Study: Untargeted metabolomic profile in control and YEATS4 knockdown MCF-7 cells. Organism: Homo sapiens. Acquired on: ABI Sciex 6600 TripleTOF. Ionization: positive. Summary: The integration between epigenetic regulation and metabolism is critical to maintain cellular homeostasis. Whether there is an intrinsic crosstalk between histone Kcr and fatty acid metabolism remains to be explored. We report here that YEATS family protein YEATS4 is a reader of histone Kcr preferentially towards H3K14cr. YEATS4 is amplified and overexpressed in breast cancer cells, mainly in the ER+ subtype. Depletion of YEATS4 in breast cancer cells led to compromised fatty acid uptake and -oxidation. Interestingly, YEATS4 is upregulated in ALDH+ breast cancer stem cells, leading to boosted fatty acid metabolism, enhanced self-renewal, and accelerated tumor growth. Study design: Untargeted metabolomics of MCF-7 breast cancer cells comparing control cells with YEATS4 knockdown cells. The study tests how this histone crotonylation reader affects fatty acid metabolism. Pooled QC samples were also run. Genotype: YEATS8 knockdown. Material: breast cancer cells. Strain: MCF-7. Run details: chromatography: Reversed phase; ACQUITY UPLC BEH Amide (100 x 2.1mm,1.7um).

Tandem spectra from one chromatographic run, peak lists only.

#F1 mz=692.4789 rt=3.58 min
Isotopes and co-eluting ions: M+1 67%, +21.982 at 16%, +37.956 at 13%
150.123 <10> | 156.859 <10> |
184.084 <31> | 213.873 <10> |
317.036 <21> | 363.255 <10> |
415.353 <10> | 417.286 <10> |
452.868 <9> | 455.930 <9> |
457.020 <9> | 494.887 <9> |
502.211 <9> | 503.238 <9> |
504.102 <9> | 508.910 <9> |
511.240 <9> | 511.999 <9> |
513.103 <9> | 514.971 <9> |
515.277 <9> | 517.563 <9> |
520.740 <9> | 522.297 <9> |
524.007 <9> | 526.142 <9> |
530.794 <9> | 531.270 <9> |
532.242 <9> | 532.635 <9> |
547.021 <10> | 572.960 <10> |
575.978 <10> | 602.969 <10> |
633.002 <10> | 666.468 <100>

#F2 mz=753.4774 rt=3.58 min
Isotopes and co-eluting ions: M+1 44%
43.022 <8> | 99.926 <7> |
100.947 <7> | 152.870 <8> |
184.076 <17> | 186.088 <8> |
203.062 <8> | 269.131 <8> |
310.702 <8> | 325.725 <8> |
434.226 <8> | 503.437 <8> |
534.306 <25> | 535.135 <8> |
574.498 <7> | 578.071 <7> |
583.184 <8> | 602.962 <8> |
614.976 <8> | 646.406 <8> |
646.995 <8> | 650.407 <8> |
654.945 <8> | 664.898 <8> |
666.432 <8> | 673.474 <8> |
674.510 <8> | 675.518 <33> |
692.477 <17> | 693.035 <8> |
693.990 <8> | 694.435 <8> |
709.507 <25> | 727.032 <8> |
736.372 <8> | 753.479 <100>

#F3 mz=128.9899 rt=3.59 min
40.028 <11> | 40.997 <11> |
42.036 <26> | 42.904 <11> |
44.049 <13> | 45.028 <13> |
47.918 <11> | 48.969 <11> |
50.063 <11> | 52.940 <11> |
56.052 <26> | 56.967 <53> |
58.071 <11> | 59.047 <13> |
63.903 <11> | 65.918 <11> |
66.091 <11> | 68.051 <13> |
69.097 <11> | 70.070 <13> |
71.018 <11> | 72.095 <11> |
75.909 <11> | 81.051 <13> |
82.055 <100> | 83.066 <26> |
84.085 <66> | 84.952 <11> |
89.118 <11> | 95.061 <11> |
95.930 <11> | 100.121 <11> |
102.118 <11> | 104.082 <11> |
111.057 <26> | 112.051 <13>

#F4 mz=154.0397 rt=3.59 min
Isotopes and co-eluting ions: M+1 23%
40.989 <43> | 43.031 <50> |
43.920 <43> | 44.047 <43> |
45.045 <43> | 46.061 <43> |
47.043 <43> | 49.014 <43> |
51.010 <43> | 51.910 <43> |
54.035 <43> | 55.049 <50> |
57.070 <50> | 67.004 <100> |
68.030 <50> | 71.077 <50> |
71.954 <50> | 81.046 <50> |
84.081 <50> | 87.946 <43> |
91.058 <50> | 94.999 <50> |
97.112 <43> | 102.864 <43> |
104.069 <43> | 107.997 <50> |
109.074 <50> | 109.882 <43> |
111.095 <43> | 112.036 <50> |
114.957 <43> | 115.058 <43> |
117.058 <43> | 119.029 <43> |
123.007 <50> | 137.048 <50>

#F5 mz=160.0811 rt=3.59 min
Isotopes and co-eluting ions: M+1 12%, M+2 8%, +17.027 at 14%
54.037 <19> | 58.030 <9> |
59.920 <9> | 61.011 <9> |
67.042 <9> | 68.051 <19> |
70.993 <9> | 76.967 <9> |
79.061 <19> | 80.055 <9> |
83.052 <19> | 85.014 <9> |
86.007 <19> | 90.040 <9> |
91.053 <9> | 92.987 <9> |
99.974 <9> | 103.060 <9> |
105.072 <28> | 113.138 <8> |
113.843 <8> | 114.040 <19> |
115.054 <100> | 116.054 <8> |
117.064 <38> | 118.072 <8> |
119.943 <8> | 120.047 <8> |
130.067 <9> | 131.075 <19> |
132.084 <38> | 133.065 <19> |
142.072 <19> | 143.074 <19> |
145.052 <19> | 160.079 <47>

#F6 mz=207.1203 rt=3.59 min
42.035 <6> | 77.042 <4> |
79.059 <6> | 84.000 <6> |
93.071 <4> | 95.061 <4> |
101.008 <4> | 103.056 <32> |
107.053 <8> | 111.006 <4> |
112.008 <4> | 118.068 <4> |
120.084 <100> | 131.053 <8> |
133.062 <4> | 143.069 <4> |
148.122 <4> | 151.073 <4>

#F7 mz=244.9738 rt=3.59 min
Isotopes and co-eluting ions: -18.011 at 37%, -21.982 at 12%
42.967 <10> | 59.001 <10> |
80.052 <20> | 96.070 <10> |
98.977 <10> | 100.992 <20> |
102.013 <10> | 102.970 <85> |
108.047 <10> | 109.878 <10> |
114.038 <31> | 116.021 <20> |
120.085 <55> | 128.990 <20> |
140.012 <10> | 140.975 <10> |
142.037 <100> | 144.037 <10> |
154.946 <20> | 155.114 <10> |
157.970 <10> | 170.032 <10> |
172.951 <10> | 173.137 <9> |
174.069 <9> | 175.125 <9> |
176.179 <9> | 177.192 <9> |
177.939 <9> | 178.838 <9> |
179.190 <9> | 182.182 <9> |
184.095 <9> | 185.062 <10> |
186.132 <9> | 198.966 <20>

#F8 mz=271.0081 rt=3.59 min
56.965 <5> | 100.994 <22> |
122.061 <3> | 128.989 <28> |
134.062 <34> | 140.072 <3> |
149.075 <6> | 150.059 <19> |
152.075 <100> | 163.093 <6> |
166.078 <6> | 175.092 <10> |
176.097 <20> | 219.081 <16> |
220.091 <8> | 227.095 <5>

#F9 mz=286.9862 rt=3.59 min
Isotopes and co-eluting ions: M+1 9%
46.067 <5> | 56.966 <15> |
59.062 <5> | 80.945 <5> |
98.981 <10> | 100.996 <20> |
110.039 <5> | 110.980 <5> |
119.039 <10> | 122.061 <5> |
122.976 <10> | 128.990 <20> |
130.943 <5> | 132.075 <5> |
134.066 <10> | 136.066 <100> |
137.052 <5> | 138.087 <5> |
139.091 <5> | 149.073 <10> |
150.066 <15> | 150.949 <5> |
152.075 <68> | 154.938 <25> |
163.096 <5> | 167.083 <5> |
171.982 <5> | 172.954 <5> |
175.095 <10> | 176.101 <15> |
196.955 <15> | 198.970 <20> |
214.961 <42> | 219.077 <15> |
220.089 <10> | 227.091 <10>

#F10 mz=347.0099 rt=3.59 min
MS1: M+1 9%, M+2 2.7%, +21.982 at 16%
57.908 <4> | 98.983 <4> |
106.096 <4> | 111.052 <4> |
112.923 <4> | 115.040 <4> |
130.932 <4> | 136.061 <4> |
140.922 <4> | 156.956 <15> |
162.929 <4> | 174.913 <4> |
175.939 <4> | 184.949 <71> |
196.929 <4> | 198.958 <4> |
202.970 <4> | 210.944 <4> |
211.955 <15> | 212.934 <4> |
214.959 <8> | 216.979 <4> |
220.959 <24> | 226.955 <8> |
232.001 <3> | 233.036 <3> |
236.105 <3> | 236.230 <3> |
236.937 <3> | 238.964 <15> |
256.163 <4> | 256.973 <100> |
265.977 <11> | 274.981 <15> |
345.295 <4> | 347.010 <4>

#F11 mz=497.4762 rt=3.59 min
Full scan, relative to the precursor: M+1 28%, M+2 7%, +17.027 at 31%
137.070 <25> | 159.044 <25> |
184.947 <50> | 202.958 <25> |
238.958 <25> | 256.973 <25> |
271.101 <25> | 310.313 <21> |
311.262 <25> | 311.910 <21> |
312.272 <100> | 312.933 <21> |
315.207 <21> | 316.053 <21> |
316.934 <21> | 324.094 <25> |
325.056 <21> | 326.383 <21> |
328.376 <21> | 329.651 <21> |
331.130 <21> | 332.243 <21> |
335.257 <21> | 337.895 <21> |
338.303 <21> | 342.246 <21> |
346.955 <25> | 361.844 <21> |
362.866 <21> | 367.065 <21> |
370.057 <21> | 371.264 <21> |
375.144 <21> | 376.419 <21> |
377.267 <25> | 379.276 <21>

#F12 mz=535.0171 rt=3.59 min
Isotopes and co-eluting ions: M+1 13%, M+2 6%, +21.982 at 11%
114.898 <5> | 129.124 <5> |
164.798 <5> | 167.141 <5> |
217.170 <5> | 230.172 <5> |
266.107 <9> | 267.126 <5> |
269.181 <5> | 312.277 <5> |
312.928 <9> | 317.186 <5> |
323.080 <5> | 329.893 <5> |
354.954 <9> | 358.896 <5> |
367.828 <4> | 369.212 <4> |
369.682 <4> | 369.976 <4> |
371.010 <4> | 372.660 <4> |
372.959 <5> | 383.952 <4> |
384.955 <54> | 386.056 <4> |
387.001 <4> | 402.971 <9> |
405.052 <5> | 414.163 <4> |
415.021 <4> | 429.978 <5> |
430.176 <9> | 444.993 <9> |
474.992 <100> | 493.016 <5>

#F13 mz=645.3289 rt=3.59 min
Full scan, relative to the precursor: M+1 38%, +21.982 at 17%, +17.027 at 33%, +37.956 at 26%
67.055 <13> | 89.083 <13> |
107.091 <25> | 121.102 <25> |
125.947 <13> | 133.093 <13> |
155.092 <13> | 173.030 <13> |
184.840 <13> | 199.150 <13> |
201.134 <13> | 249.027 <13> |
261.047 <25> | 269.232 <13> |
274.762 <13> | 283.037 <13> |
293.235 <25> | 311.235 <13> |
335.098 <13> | 367.335 <13> |
368.348 <13> | 371.410 <11> |
374.812 <11> | 377.155 <11> |
383.313 <11> | 384.222 <11> |
384.944 <13> | 385.283 <100> |
406.833 <13> | 437.183 <11> |
474.992 <38> | 524.969 <13> |
525.964 <13> | 535.307 <13> |
584.998 <13> | 616.325 <13>

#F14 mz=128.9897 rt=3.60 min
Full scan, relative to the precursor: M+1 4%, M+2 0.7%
42.035 <12> | 45.951 <12> |
47.022 <12> | 54.033 <14> |
55.055 <14> | 56.054 <42> |
56.967 <100> | 59.064 <14> |
61.059 <12> | 62.040 <12> |
63.036 <12> | 67.043 <12> |
68.053 <28> | 70.067 <14> |
71.051 <14> | 71.888 <12> |
73.910 <12> | 74.932 <12> |
75.920 <12> | 76.051 <12> |
81.045 <28> | 82.055 <57> |
83.061 <28> | 84.086 <57> |
86.097 <12> | 87.971 <12> |
89.962 <12> | 99.093 <12> |
102.012 <12> | 108.895 <12> |
111.063 <28> | 117.902 <12> |
118.151 <12> | 120.084 <12> |
120.847 <12> | 121.150 <12>

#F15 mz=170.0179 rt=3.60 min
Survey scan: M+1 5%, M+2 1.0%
56.967 <100> | 100.994 <8> |
124.090 <6>

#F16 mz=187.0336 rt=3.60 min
44.051 <6> | 46.068 <6> |
55.057 <6> | 56.053 <6> |
56.965 <100> | 58.980 <6> |
69.063 <6> | 70.066 <6> |
81.071 <11> | 83.048 <6> |
84.997 <6> | 88.023 <6> |
100.992 <17> | 103.991 <6> |
107.043 <6> | 127.923 <6> |
128.069 <5> | 129.089 <5> |
130.168 <5> | 133.966 <5> |
134.075 <5> | 137.037 <5> |
137.917 <5> | 139.139 <5> |
139.831 <5> | 141.015 <5> |
143.060 <6> | 144.833 <5> |
152.075 <5> | 158.849 <5> |
159.051 <5> | 160.061 <5> |
160.889 <5> | 160.994 <5> |
162.089 <6> | 170.076 <6>

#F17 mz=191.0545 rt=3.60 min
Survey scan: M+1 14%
58.995 <9> | 61.011 <6> |
76.023 <8> | 88.023 <100> |
118.064 <3> | 148.120 <4>

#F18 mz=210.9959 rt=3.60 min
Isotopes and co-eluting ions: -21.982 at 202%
56.966 <100> | 100.992 <59> |
128.989 <16>

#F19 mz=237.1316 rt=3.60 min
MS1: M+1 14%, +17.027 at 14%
44.051 <20> | 56.966 <18> |
68.010 <5> | 79.057 <5> |
83.018 <5> | 100.999 <12> |
103.060 <5> | 107.063 <5> |
108.049 <7> | 120.087 <100> |
125.075 <48> | 128.990 <10> |
137.027 <5> | 166.089 <7>

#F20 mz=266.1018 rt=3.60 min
71.016 <5> | 82.032 <5> |
98.978 <7> | 136.066 <100> |
137.071 <23> | 148.066 <23> |
177.067 <4> | 178.080 <5> |
179.077 <12> | 218.090 <4>

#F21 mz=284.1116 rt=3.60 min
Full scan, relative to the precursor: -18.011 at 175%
71.013 <4> | 136.066 <100> |
137.066 <28>

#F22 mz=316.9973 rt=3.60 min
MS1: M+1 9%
59.063 <5> | 63.949 <5> |
71.015 <5> | 112.923 <9> |
119.086 <14> | 135.081 <5> |
136.068 <18> | 137.063 <14> |
140.924 <5> | 147.082 <37> |
154.936 <18> | 156.959 <5> |
172.945 <5> | 175.926 <5> |
179.024 <5> | 180.944 <5> |
184.953 <33> | 185.946 <5> |
192.946 <5> | 198.964 <100> |
202.964 <5> | 209.086 <5> |
210.970 <5> | 216.977 <5> |
223.188 <4> | 223.999 <4> |
226.213 <4> | 226.966 <67> |
228.903 <5> | 238.969 <5> |
244.974 <14> | 256.973 <9> |
264.896 <5> | 277.836 <5> |
284.332 <9> | 285.706 <5>

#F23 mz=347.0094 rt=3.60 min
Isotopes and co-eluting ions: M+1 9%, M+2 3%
98.981 <4> | 103.921 <4> |
112.923 <8> | 130.940 <4> |
143.899 <4> | 154.931 <4> |
156.952 <12> | 174.971 <4> |
182.063 <4> | 184.951 <100> |
192.901 <8> | 198.964 <4> |
202.964 <12> | 205.008 <4> |
210.964 <12> | 211.955 <8> |
212.941 <8> | 214.969 <4> |
217.841 <3> | 217.961 <3> |
220.964 <8> | 225.239 <4> |
226.979 <4> | 229.967 <4> |
238.960 <31> | 254.921 <4> |
256.181 <4> | 256.971 <92> |
261.013 <4> | 272.964 <4> |
274.984 <16> | 278.988 <4> |
287.005 <4> | 329.006 <4> |
340.063 <4> | 340.989 <4>

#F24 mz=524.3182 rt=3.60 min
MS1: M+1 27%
83.092 <3> | 88.043 <8> |
106.054 <3> | 135.124 <3> |
155.015 <7> | 173.028 <3> |
238.964 <5> | 256.976 <3> |
260.062 <5> | 265.262 <5> |
339.304 <100> | 419.278 <3>

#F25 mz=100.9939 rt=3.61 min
40.914 <86> | 41.043 <86> |
42.036 <86> | 44.052 <86> |
47.047 <100> | 51.062 <86> |
54.016 <86> | 55.911 <86> |
56.058 <86> | 56.966 <100> |
58.058 <86> | 58.962 <86> |
59.886 <86> | 61.898 <86> |
63.943 <86> | 66.095 <86> |
70.941 <86> | 73.905 <86> |
74.012 <86> | 74.912 <86> |
75.947 <86> | 77.070 <86> |
80.952 <86> | 84.048 <86> |
84.877 <86> | 85.904 <86> |
86.006 <86> | 89.108 <100> |
89.895 <86> | 93.935 <86> |
94.872 <86> | 96.896 <86>

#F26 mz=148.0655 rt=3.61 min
41.038 <25> | 42.037 <21> |
42.933 <21> | 44.054 <50> |
44.988 <21> | 56.051 <50> |
58.998 <100> | 60.990 <50> |
62.983 <25> | 65.039 <50> |
66.037 <25> | 70.029 <21> |
71.047 <25> | 76.027 <25> |
84.043 <25> | 85.013 <50> |
89.010 <25> | 92.053 <75> |
93.060 <25> | 102.021 <25> |
103.019 <25> | 106.080 <21> |
116.066 <25> | 117.045 <21> |
117.859 <21> | 119.062 <50> |
119.907 <21> | 120.050 <50> |
121.962 <21> | 122.116 <21> |
123.042 <21> | 124.156 <21> |
125.072 <21> | 127.103 <21> |
128.025 <21> | 135.165 <25>

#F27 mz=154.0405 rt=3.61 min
40.994 <50> | 42.946 <43> |
44.011 <43> | 45.045 <43> |
46.922 <43> | 53.039 <100> |
55.055 <43> | 58.992 <50> |
60.972 <43> | 61.943 <43> |
63.093 <43> | 65.997 <100> |
67.003 <50> | 68.015 <50> |
68.995 <50> | 70.040 <50> |
70.945 <100> | 71.959 <43> |
72.908 <43> | 79.099 <43> |
81.064 <43> | 82.017 <100> |
93.043 <50> | 95.062 <50> |
102.077 <43> | 104.096 <43> |
105.089 <43> | 107.046 <43> |
108.038 <50> | 109.044 <50> |
110.040 <50> | 111.101 <50> |
111.891 <43> | 112.060 <43> |
112.896 <43> | 137.057 <100>

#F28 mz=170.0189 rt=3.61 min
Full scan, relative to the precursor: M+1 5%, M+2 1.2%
56.966 <100> | 100.992 <8>

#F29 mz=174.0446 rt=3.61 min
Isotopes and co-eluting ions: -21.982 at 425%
40.913 <17> | 41.037 <17> |
43.009 <17> | 55.053 <20> |
56.966 <100> | 57.991 <20> |
58.999 <20> | 60.961 <60> |
68.053 <40> | 69.075 <20> |
70.079 <20> | 71.067 <20> |
77.931 <40> | 86.012 <20> |
96.045 <20> | 100.994 <40> |
104.994 <20> | 109.050 <20> |
110.071 <20> | 111.034 <20> |
114.050 <20> | 116.072 <17> |
117.148 <17> | 119.074 <17> |
119.991 <17> | 124.886 <17> |
125.963 <17> | 126.094 <17> |
129.077 <20> | 129.834 <17> |
130.070 <60> | 132.063 <17> |
133.054 <20> | 146.060 <20> |
156.077 <20> | 157.079 <20>

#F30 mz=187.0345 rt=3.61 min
41.041 <9> | 42.923 <9> |
43.923 <9> | 46.067 <9> |
49.903 <9> | 54.981 <10> |
56.051 <50> | 56.967 <100> |
59.075 <9> | 80.056 <10> |
81.047 <40> | 82.066 <10> |
83.062 <20> | 85.942 <10> |
88.022 <10> | 98.976 <20> |
100.995 <20> | 102.077 <10> |
103.947 <10> | 130.115 <9> |
133.080 <9> | 133.825 <9> |
135.168 <9> | 137.094 <9> |
142.037 <10> | 146.051 <9> |
149.112 <9> | 151.025 <10> |
153.960 <9> | 156.905 <9> |
157.072 <9> | 158.014 <9> |
158.828 <9> | 159.994 <10> |
170.074 <20> | 176.140 <10>

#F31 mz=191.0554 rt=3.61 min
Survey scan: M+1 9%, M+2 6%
58.995 <7> | 76.023 <9> |
88.023 <100>

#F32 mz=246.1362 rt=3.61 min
57.069 <3> | 59.061 <4> |
60.082 <7> | 85.030 <100> |
146.065 <8> | 188.075 <5>

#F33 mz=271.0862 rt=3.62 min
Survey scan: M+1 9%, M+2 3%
56.965 <5> | 85.030 <6> |
100.992 <17> | 122.063 <3> |
124.079 <6> | 128.989 <31> |
134.064 <32> | 140.077 <3> |
149.073 <10> | 150.059 <18> |
152.073 <100> | 163.093 <5> |
166.078 <5> | 173.080 <3> |
175.094 <16> | 176.099 <32> |
191.088 <3> | 219.083 <19> |
220.089 <4> | 227.091 <4> |
237.095 <3> | 271.085 <5>

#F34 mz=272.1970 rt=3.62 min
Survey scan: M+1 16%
83.089 <9> | 85.030 <100> |
128.990 <8> | 134.067 <7> |
135.065 <6> | 151.065 <5> |
152.073 <14> | 153.080 <22> |
176.101 <6> | 177.104 <9> |
213.119 <7> | 220.089 <5>

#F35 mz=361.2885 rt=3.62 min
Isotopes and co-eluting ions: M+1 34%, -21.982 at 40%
57.033 <35> | 57.968 <17> |
67.056 <86> | 69.073 <35> |
71.070 <17> | 77.044 <17> |
79.053 <86> | 81.071 <100> |
85.034 <69> | 91.054 <86> |
93.075 <35> | 95.084 <52> |
105.072 <35> | 107.091 <35> |
111.058 <35> | 115.972 <17> |
117.075 <17> | 119.092 <35> |
121.105 <35> | 123.082 <17> |
129.061 <17> | 131.099 <17> |
133.112 <17> | 134.072 <17> |
140.172 <17> | 145.113 <17> |
147.048 <17> | 151.061 <17> |
152.070 <17> | 153.077 <17> |
168.013 <17> | 175.157 <35> |
177.102 <17> | 198.980 <35> |
210.987 <35> | 228.997 <35>

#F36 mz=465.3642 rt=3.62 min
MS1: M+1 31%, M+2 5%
40.062 <3> | 44.052 <3> |
58.009 <3> | 86.094 <3> |
91.040 <3> | 93.074 <3> |
125.131 <3> | 184.078 <100> |
216.067 <3> | 228.995 <3> |
229.995 <3> | 243.127 <3> |
256.046 <3> | 256.971 <3> |
264.272 <3> | 325.170 <3> |
347.016 <7> | 348.027 <3> |
351.707 <3> | 369.920 <3> |
375.005 <3> | 386.898 <3> |
387.269 <3> | 405.086 <3> |
445.203 <3> | 447.359 <10> |
459.846 <3>

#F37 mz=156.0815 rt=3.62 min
41.032 <16> | 41.958 <13> |
49.074 <13> | 56.055 <31> |
56.977 <16> | 66.037 <13> |
68.053 <16> | 70.067 <16> |
70.888 <13> | 72.961 <13> |
74.924 <13> | 75.076 <13> |
76.987 <16> | 78.984 <13> |
79.873 <13> | 80.908 <13> |
81.046 <31> | 81.870 <16> |
82.056 <31> | 83.062 <96> |
84.084 <16> | 91.035 <16> |
93.052 <46> | 95.068 <16> |
107.072 <13> | 110.074 <100> |
111.061 <16> | 112.113 <13> |
115.151 <13> | 117.063 <13> |
119.022 <16> | 124.043 <13> |
125.112 <13> | 126.897 <13> |
127.826 <13> | 129.068 <13>

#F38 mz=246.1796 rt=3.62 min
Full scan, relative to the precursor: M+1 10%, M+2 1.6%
60.082 <3> | 85.031 <100>

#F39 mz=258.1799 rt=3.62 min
60.083 <3> | 85.031 <100> |
98.977 <8> | 126.067 <3> |
155.030 <6>

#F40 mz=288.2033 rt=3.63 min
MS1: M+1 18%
56.967 <3> | 61.030 <7> |
69.072 <7> | 70.067 <13> |
72.084 <13> | 84.048 <3> |
86.098 <100> | 96.050 <3> |
98.978 <7> | 100.995 <17> |
101.111 <3> | 106.082 <3> |
115.017 <3> | 116.075 <3> |
118.093 <3> | 120.083 <13> |
123.065 <3> | 128.987 <29> |
129.105 <7> | 135.030 <3> |
137.061 <3> | 143.124 <7> |
144.057 <3> | 145.096 <3> |
147.964 <3> | 153.069 <3> |
154.916 <3> | 163.073 <3> |
171.118 <3> | 175.110 <3> |
176.022 <3> | 182.873 <3> |
187.026 <3> | 189.868 <3> |
196.945 <3> | 223.038 <3>
